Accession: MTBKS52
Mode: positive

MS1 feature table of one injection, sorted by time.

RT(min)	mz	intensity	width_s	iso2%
12.02	327.256	1.5e1	3	-
12.02	130.976	1.0e1	7	-
12.02	158.970	3.4e1	8	-
12.02	586.478	1.2e1	5	-
12.02	476.282	1.1e1	4	-
12.03	459.338	3.4e1	4	-
12.03	367.336	2.3e1	7	-
12.03	542.437	2.0e1	6	-
12.03	511.393	1.4e1	4	-
12.04	352.320	3.5e1	5	-
12.04	165.989	1.3e1	2	-
12.05	468.391	4.8e1	7	-
12.05	393.332	3.4e1	2	-
12.05	394.358	2.8e1	9	-
12.05	542.443	2.7e1	4	-
12.05	145.962	1.3e1	3	-
12.05	102.097	1.2e1	4	-
12.06	350.312	2.0e1	6	-
12.06	262.145	1.4e1	7	-
12.06	100.016	1.2e1	4	-
12.07	455.406	2.0e1	6	-
12.07	482.408	1.4e1	6	-
12.08	415.307	5.8e1	3	-
12.08	277.191	4.9e1	4	-
12.08	276.634	1.6e1	3	-
12.08	577.410	1.2e1	5	-
12.08	201.015	1.2e1	4	-
12.08	275.632	1.1e1	4	-
12.08	296.156	1.4e1	6	-
12.09	576.419	1.8e1	3	-
12.10	241.902	1.4e1	5	-
12.11	314.264	1.1e1	4	-
12.11	111.983	1.1e1	4	-
12.12	111.525	3.3e1	16	-
12.13	336.300	6.0e1	3	-
12.13	349.303	4.9e1	8	-
12.13	459.343	2.8e1	8	-
12.13	467.365	2.4e1	3	-
12.13	340.364	1.4e1	4	-
12.13	261.226	1.9e1	6	-
12.14	468.399	3.7e1	3	-
12.14	322.306	2.3e1	8	-
12.14	580.318	1.5e1	5	-
12.14	595.278	1.2e1	7	-
12.15	394.351	2.5e1	4	-
12.15	352.317	2.5e1	7	-
12.16	438.380	1.9e1	4	-
12.16	140.964	1.2e1	5	-
12.17	485.394	2.4e1	4	-
12.17	458.360	1.2e1	4	-
12.18	336.294	5.9e1	4	-
12.18	371.288	5.0e1	12	-
12.18	141.000	2.6e1	8	-
12.18	425.365	2.2e1	5	-
12.18	488.365	2.1e1	7	-
12.18	100.013	1.1e1	5	-
12.19	358.277	2.5e1	4	-
12.19	201.016	1.7e1	7	-
12.19	503.389	1.1e1	6	-
12.19	110.021	3.2e1	5	-
12.19	327.256	2.3e1	6	-
12.19	158.967	2.3e1	4	-
12.19	411.368	2.2e1	2	-
12.19	165.996	1.6e1	8	-
12.19	142.964	9.1e0	6	-
12.20	480.323	2.0e1	4	-
12.20	223.995	2.0e1	12	-
12.20	493.333	1.9e1	4	-
12.20	372.286	1.2e1	6	-
12.20	101.074	1.2e1	18	-
12.21	113.019	2.6e1	30	-
12.21	276.632	1.4e1	5	-
12.21	185.995	1.3e1	5	-
12.21	518.344	1.2e1	5	-
12.22	305.280	1.6e1	7	-
12.23	110.023	3.1e1	40	-
12.24	327.260	2.4e1	10	-
12.24	449.302	1.7e1	3	-
12.24	165.985	1.6e1	6	-
12.25	101.510	9.1e0	3	-
12.26	335.267	5.1e1	5	-
12.26	416.312	1.4e1	4	-
12.26	144.990	1.0e1	5	-
12.28	158.970	2.7e1	5	-
12.28	437.368	1.1e1	6	-
12.29	480.316	2.1e1	4	-
12.29	140.961	1.4e1	7	-
12.29	117.964	9.1e0	3	-
12.30	340.362	2.0e1	4	-
12.30	493.334	1.8e1	3	-
12.30	415.230	2.5e1	6	-
12.30	428.350	1.0e1	3	-
12.30	644.504	9.1e0	5	-
12.31	113.969	3.8e1	22	-
12.31	454.381	1.7e1	4	-
12.31	416.320	1.1e1	4	-
12.31	156.999	8.8e0	5	-
12.32	140.999	2.2e1	3	-
12.32	101.076	1.6e1	4	-
12.33	100.013	1.2e1	6	-
12.35	143.967	3.4e1	12	-
12.35	186.979	2.5e1	5	-
12.35	115.971	2.2e1	8	-
12.35	305.283	1.3e1	4	-
12.36	130.970	1.4e1	6	-
12.39	184.994	3.5e1	9	-
12.39	137.970	1.3e1	5	-
12.40	556.454	3.4e1	4	-
12.40	112.522	2.3e1	12	-
12.40	165.997	1.7e1	4	-
12.41	113.971	3.2e1	6	-
12.41	145.960	1.9e1	9	-
12.41	349.301	1.3e1	5	-
12.42	184.990	3.7e1	7	-
12.42	101.511	8.7e0	6	-
12.43	480.318	5.0e1	6	-
12.43	158.969	2.4e1	18	-
12.43	154.969	1.7e1	4	-
12.43	481.336	1.4e1	6	-
12.43	140.957	1.0e1	3	-
12.43	341.368	9.1e0	2	-
12.45	144.997	9.6e0	4	-
12.46	480.313	3.8e1	6	-
12.46	117.964	1.4e1	3	-
12.46	243.895	2.2e1	5	-
12.46	153.963	9.9e0	5	-
12.46	526.428	9.0e0	7	-
12.47	517.375	2.1e1	7	-
12.47	101.072	1.5e1	4	-
12.47	313.916	1.2e1	5	-
12.47	130.971	1.0e1	11	-
12.48	115.973	2.3e1	4	-
12.48	156.991	1.0e1	5	-
12.50	141.000	2.7e1	7	-
12.51	185.996	9.1e0	6	-
12.52	340.369	3.3e1	4	-
12.53	149.030	2.9e1	9	-
12.53	102.095	1.0e1	15	-
12.53	101.009	9.1e0	9	-
12.53	144.985	8.5e0	3	-
12.54	468.398	3.7e1	8	-
12.54	469.395	1.1e1	8	-
12.55	100.016	1.8e1	21	-
12.57	113.968	3.6e1	18	-
12.57	482.404	1.7e1	4	-
12.57	600.465	1.5e1	3	-
12.57	139.993	5.4e1	29	-
12.57	140.960	1.4e1	5	-
12.58	513.425	1.8e1	5	-
12.59	473.349	5.5e1	5	-
12.59	111.524	4.9e1	49	-
12.59	110.022	2.7e1	10	-
12.59	243.898	1.5e1	6	-
12.61	149.026	2.1e1	3	-
12.62	335.262	2.7e1	3	-
12.62	115.970	2.2e1	4	-
12.62	128.957	1.4e1	10	-
12.62	279.175	9.1e0	6	-
12.63	182.975	3.7e1	4	-
12.63	137.975	1.2e1	5	-
12.64	512.429	5.0e1	11	-
12.66	451.371	2.7e1	5	-
12.66	340.366	2.6e1	3	-
12.67	138.984	1.1e1	4	-
12.68	473.356	5.3e1	4	-
12.69	149.028	2.5e1	3	-
12.69	101.075	1.4e1	5	-
12.71	338.286	4.7e1	6	-
12.71	115.971	2.7e1	5	-
12.71	140.958	1.3e1	14	-
12.72	158.967	2.4e1	4	-
12.72	165.990	1.7e1	13	-
12.73	407.346	3.5e1	10	-
12.73	141.001	2.8e1	9	-
12.74	491.292	3.6e1	7	-
12.74	562.208	1.1e1	9	-
12.74	451.365	2.2e1	4	-
12.74	474.358	2.0e1	6	-
12.74	128.956	1.3e1	4	-
12.75	394.358	2.3e1	6	-
12.76	363.321	3.3e1	5	-
12.76	154.968	1.7e1	5	-
12.76	433.247	1.1e1	5	-
12.77	185.988	9.1e0	4	-
12.78	424.374	3.1e1	17	-
12.78	386.297	1.3e1	5	-
12.79	115.968	3.8e1	13	-
12.79	112.523	2.5e1	20	-
12.79	158.008	1.2e1	4	-
12.79	153.963	1.0e1	5	-
12.79	513.425	1.0e1	6	-
12.80	469.397	1.5e1	5	-
12.81	141.966	6.0e1	5	-
12.82	184.991	4.2e1	8	-
12.82	489.267	1.3e1	5	-
12.82	128.954	1.2e1	5	-
12.82	101.511	9.1e0	4	-
12.84	243.891	2.1e1	3	-
12.84	100.015	1.7e1	8	-
12.84	145.959	1.6e1	5	-
12.84	102.098	9.9e0	3	-
12.85	335.261	1.3e1	6	-
12.85	110.022	3.2e1	30	-
12.85	451.365	1.3e1	3	-
12.85	482.406	1.0e1	4	-
12.86	407.341	3.0e1	5	-
12.86	101.515	1.0e1	4	-
12.86	125.971	9.1e0	5	-
12.87	100.019	1.2e1	7	-
12.88	385.300	5.8e1	20	-
12.88	158.968	1.9e1	11	-
12.89	141.967	5.7e1	4	-
12.89	340.364	2.2e1	11	-
12.89	341.274	1.2e1	5	-
12.90	130.971	9.1e0	6	-
12.90	154.974	2.2e1	4	-
12.91	113.968	2.8e1	14	-
12.91	394.357	2.2e1	5	-
12.92	430.330	1.6e1	4	-
12.93	364.335	2.4e1	4	-
12.93	256.919	1.1e1	6	-
12.93	722.514	1.0e1	4	-
12.94	334.322	1.4e1	5	-
12.94	154.969	1.3e1	5	-
12.94	149.030	8.6e0	5	-
12.95	158.974	2.4e1	4	-
12.96	145.959	2.2e1	5	-
12.97	509.302	4.4e1	7	-
12.97	408.373	2.8e1	4	-
12.97	142.996	1.2e1	6	-
12.99	184.991	5.4e1	12	-
12.99	143.967	4.5e1	16	-
12.99	115.966	3.0e1	5	-
12.99	341.278	2.2e1	8	-
12.99	614.491	1.5e1	4	-
12.99	196.003	9.1e0	3	-
13.00	141.001	3.3e1	6	-
13.00	491.287	3.0e1	7	-
13.00	112.519	2.8e1	9	-
13.00	100.017	2.0e1	7	-
13.02	141.960	4.2e1	3	-
13.02	117.965	1.6e1	9	-
13.04	243.892	2.2e1	5	-
13.04	493.185	1.5e1	5	-
13.04	549.427	9.1e0	9	-
13.05	363.326	2.2e1	6	-
13.06	340.371	2.2e1	6	-
13.06	154.978	1.9e1	4	-
13.07	142.991	1.4e1	6	-
13.07	112.522	2.8e1	11	-
13.07	619.439	1.2e1	9	-
13.07	114.019	1.1e1	6	-
13.08	491.196	3.6e1	5	-
13.08	145.962	1.9e1	9	-
13.08	869.508	1.8e1	9	-
13.10	186.989	3.1e1	6	-
13.10	436.264	1.4e1	7	-
13.10	125.971	1.0e1	10	-
13.10	128.955	9.1e0	3	-
13.11	263.250	3.4e1	9	-
13.11	526.435	2.6e1	5	-
13.12	340.363	1.6e1	5	-
13.15	223.995	2.3e1	7	-
13.16	241.891	2.7e1	10	-
13.16	418.246	2.6e1	3	-
13.16	101.509	1.3e1	20	-
13.17	491.174	3.5e1	10	-
13.17	137.975	1.4e1	8	-
13.17	527.455	1.3e1	8	-
13.18	140.999	2.9e1	6	-
13.18	591.104	1.6e1	6	-
13.19	492.182	1.3e1	7	-
13.21	526.430	2.7e1	5	-
13.22	436.263	1.7e1	3	-
13.23	140.961	1.3e1	3	-
13.23	156.997	1.3e1	10	-
13.24	448.266	3.6e1	5	-
13.24	491.293	3.5e1	4	-
13.24	973.428	1.5e1	4	-
13.25	435.257	5.5e1	10	-
13.25	917.519	2.7e1	5	-
13.25	113.971	2.1e1	5	-
13.26	143.967	4.1e1	7	-
13.26	473.271	3.4e1	6	-
13.26	101.073	1.7e1	5	-
13.26	165.999	1.6e1	4	-
13.26	488.189	1.0e1	5	-
13.26	117.961	9.1e0	4	-
13.27	101.012	1.3e1	5	-
13.28	537.194	4.2e1	2	-
13.28	115.969	2.9e1	20	-
13.28	532.393	1.3e1	5	-
13.28	290.617	3.9e1	6	-
13.28	138.981	1.6e1	4	-
13.28	144.983	9.3e0	7	-
13.29	578.202	2.7e1	7	-
13.29	140.956	1.1e1	5	-
13.29	488.380	1.1e1	6	-
13.30	538.202	1.7e1	3	-
13.30	245.888	1.1e1	6	-
13.30	137.972	9.1e0	5	-
13.31	112.521	2.7e1	10	-
13.31	186.988	2.5e1	4	-
13.31	291.614	1.6e1	9	-
13.31	1021.474	1.4e1	4	-
13.31	614.489	1.2e1	4	-
13.32	466.272	5.9e1	24	-
13.32	491.278	5.2e1	9	-
13.32	917.525	3.3e1	7	-
13.32	117.966	1.1e1	5	-
13.32	1019.475	1.0e1	5	-
13.33	541.200	4.2e1	5	-
13.33	182.972	3.7e1	5	-
13.33	338.283	3.2e1	5	-
13.33	115.973	2.9e1	5	-
13.33	506.266	2.0e1	4	-
13.34	290.621	3.6e1	3	-
13.34	101.076	1.6e1	6	-
13.34	158.968	1.5e1	7	-
13.34	565.207	1.0e1	4	-
13.35	473.268	3.8e1	6	-
13.35	448.261	3.7e1	16	-
13.35	141.962	3.6e1	7	-
13.35	536.194	3.2e1	6	-
13.36	965.556	5.4e1	11	-
13.36	947.538	1.1e1	2	-
13.36	580.199	1.0e1	4	-
13.37	270.106	5.8e1	15	-
13.37	302.985	5.6e1	9	-
13.37	541.198	4.2e1	7	-
13.38	466.277	5.8e1	5	-
13.38	537.201	3.7e1	3	-
13.38	540.189	2.7e1	5	-
13.38	492.291	1.2e1	7	-
13.39	271.100	2.5e1	15	-
13.40	435.257	3.0e1	6	-
13.40	304.981	2.5e1	6	-
13.40	482.406	2.2e1	6	-
13.40	1021.483	1.5e1	8	-
13.40	438.402	1.0e1	3	-
13.41	511.242	1.8e1	4	-
13.41	141.998	1.5e1	4	-
13.41	580.231	1.2e1	4	-
13.41	112.978	9.2e0	5	-
13.42	302.990	4.9e1	3	-
13.43	111.523	4.0e1	6	-
13.43	473.276	2.9e1	6	-
13.43	110.022	2.4e1	28	-
13.43	241.894	1.8e1	4	-
13.43	987.525	1.1e1	5	-
13.44	338.287	3.4e1	4	-
13.44	536.201	2.3e1	5	-
13.44	506.271	1.9e1	4	-
13.45	165.991	2.0e1	7	-
13.45	526.434	1.9e1	8	-
13.45	101.507	1.1e1	3	-
13.45	537.192	3.3e1	5	-
13.45	245.893	1.1e1	4	-
13.45	114.019	1.0e1	3	-
13.46	113.967	2.5e1	20	-
13.47	270.608	1.3e1	6	-
13.47	140.962	9.5e0	4	-
13.49	541.194	3.7e1	6	-
13.49	965.535	3.5e1	4	-
13.50	421.345	1.1e1	8	-
13.50	290.617	3.9e1	7	-
13.50	491.291	3.3e1	5	-
13.50	115.972	2.4e1	5	-
13.50	145.963	2.4e1	10	-
13.50	444.354	1.0e1	4	-
13.51	184.989	5.2e1	5	-
13.51	112.519	2.5e1	9	-
13.51	579.196	1.3e1	9	-
13.51	436.252	1.0e1	4	-
13.52	578.201	2.8e1	11	-
13.53	482.416	1.8e1	5	-
13.55	158.965	1.4e1	5	-
13.55	580.227	1.1e1	5	-
13.56	182.975	3.5e1	11	-
13.56	418.261	1.6e1	3	-
13.56	102.129	9.1e0	10	-
13.56	263.248	2.7e1	7	-
13.56	115.969	2.4e1	10	-
13.56	165.995	2.0e1	8	-
13.56	511.232	1.5e1	11	-
13.56	711.225	9.1e0	4	-
13.57	443.337	3.4e1	6	-
13.57	399.313	1.5e1	3	-
13.58	491.280	3.5e1	8	-
13.58	338.285	2.2e1	4	-
13.58	245.887	1.5e1	4	-
13.59	141.987	3.4e1	4	-
13.59	965.559	2.8e1	5	-
13.59	101.074	2.4e1	24	-
13.59	473.280	2.0e1	6	-
13.60	271.101	2.4e1	7	-
13.60	542.188	1.2e1	3	-
13.60	102.092	9.4e0	6	-
13.61	302.986	4.5e1	12	-
13.61	491.171	1.7e1	2	-
